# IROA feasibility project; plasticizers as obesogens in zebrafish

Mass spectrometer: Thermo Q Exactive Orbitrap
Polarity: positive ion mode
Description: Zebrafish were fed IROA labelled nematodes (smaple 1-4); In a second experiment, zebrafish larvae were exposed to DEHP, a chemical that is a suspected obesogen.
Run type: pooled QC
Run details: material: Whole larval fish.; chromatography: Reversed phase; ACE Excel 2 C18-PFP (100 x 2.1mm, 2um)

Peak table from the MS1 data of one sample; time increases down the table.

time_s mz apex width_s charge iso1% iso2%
103 623.022 3.4e4 3 - - -
103 414.031 3.3e4 4 - - -
103 431.059 4.9e4 4 - - -
103 443.035 3.3e4 4 - - -
104 260.106 7.5e4 5 1 12 -
105 167.037 7.4e4 3 - - -
105 130.050 2.6e5 3 1 7 -
105 79.520 7.5e4 12 - - -
105 189.019 5.1e4 3 - - -
107 121.072 1.1e5 11 - - -
107 87.007 3.6e4 1 - - -
107 187.489 3.3e4 2 - - -
107 173.988 8.0e4 2 - - -
108 153.499 9.0e4 2 - - -
108 238.968 4.2e4 1 - - -
108 124.999 1.4e5 7 - - -
108 272.008 1.0e5 8 - - -
108 146.529 7.9e4 7 - - -
108 261.009 5.6e4 3 - - -
108 285.983 4.4e4 2 - - -
108 124.508 1.7e5 7 - - -
108 236.998 1.7e5 7 - - -
108 187.986 9.4e4 66 - - -
108 133.512 7.4e4 2 - - -
108 326.994 7.1e4 2 - - -
108 158.996 6.0e4 2 - - -
108 144.493 5.3e4 3 - - -
108 186.007 4.7e4 7 - - -
108 132.017 4.3e4 2 - - -
109 134.005 1.9e5 6 - - -
109 290.981 9.4e4 7 - - -
109 255.009 6.4e4 7 - - -
109 125.018 5.7e4 2 - - -
109 115.502 4.6e4 2 - - -
109 186.990 4.6e4 3 - - -
109 637.018 3.7e4 2 - - -
109 218.995 3.2e4 2 - - -
109 262.996 1.2e5 7 - - -
109 235.002 5.0e4 2 - - -
109 256.030 4.5e4 1 - - -
109 215.519 1.5e5 5 - - -
109 72.007 6.5e4 1 - - -
109 204.019 3.0e5 5 - - -
109 113.505 1.7e5 6 - - -
109 232.076 6.5e4 2 - - -
109 191.513 4.7e4 1 - - -
109 205.002 4.2e4 2 - - -
109 214.003 2.5e5 5 - - -
109 309.524 1.7e5 3 - - -
109 252.070 1.6e5 3 - - -
109 430.993 1.2e5 3 - - -
109 164.055 8.8e4 5 - - -
109 310.530 7.7e4 4 - - -
109 430.491 6.8e4 2 - - -
109 207.028 6.3e4 5 - - -
109 230.097 6.3e4 2 - - -
109 127.502 5.6e4 5 - - -
109 404.536 5.1e4 2 - - -
109 425.992 4.0e4 4 - - -
110 426.019 1.1e5 5 - - -
110 272.972 6.8e4 3 - - -
110 191.002 6.0e4 2 - - -
110 196.991 5.6e4 2 - - -
110 115.007 5.2e4 2 - - -
110 154.050 4.8e4 1 - - -
110 115.994 7.6e4 4 - - -
110 419.082 5.2e4 1 - - -
110 128.519 5.0e4 3 - - -
110 314.039 2.7e5 3 - - -
110 291.009 2.1e5 4 - - -
110 220.032 1.6e5 4 - - -
110 115.003 1.6e5 4 - - -
110 237.010 1.5e5 3 - - -
110 445.001 1.4e5 4 - - -
110 223.039 1.1e5 4 - - -
110 72.007 9.8e4 2 - - -
110 218.085 9.1e4 2 - - -
110 104.070 7.9e4 8 - - -
110 410.022 6.8e4 3 - - -
110 180.040 6.4e4 3 - - -
110 198.051 6.3e4 2 - - -
110 136.039 5.2e4 3 - - -
110 133.032 1.7e5 3 - - -
110 285.018 1.2e5 3 - - -
110 424.012 1.2e5 5 - - -
110 232.987 1.2e5 3 - - -
110 166.527 9.2e4 6 - - -
110 151.042 8.7e4 2 - - -
110 313.027 7.7e4 4 - - -
110 434.003 7.0e4 1 - - -
110 519.022 6.9e4 3 - - -
110 427.981 5.1e4 1 - - -
110 429.024 1.4e5 5 - - -
110 137.009 8.6e4 3 - - -
110 84.020 5.3e4 2 - - -
111 310.016 2.9e5 3 - - -
111 70.013 2.9e5 1 - - -
111 621.050 1.2e5 4 - - -
111 165.039 1.2e5 3 - - -
111 429.979 8.4e4 3 - - -
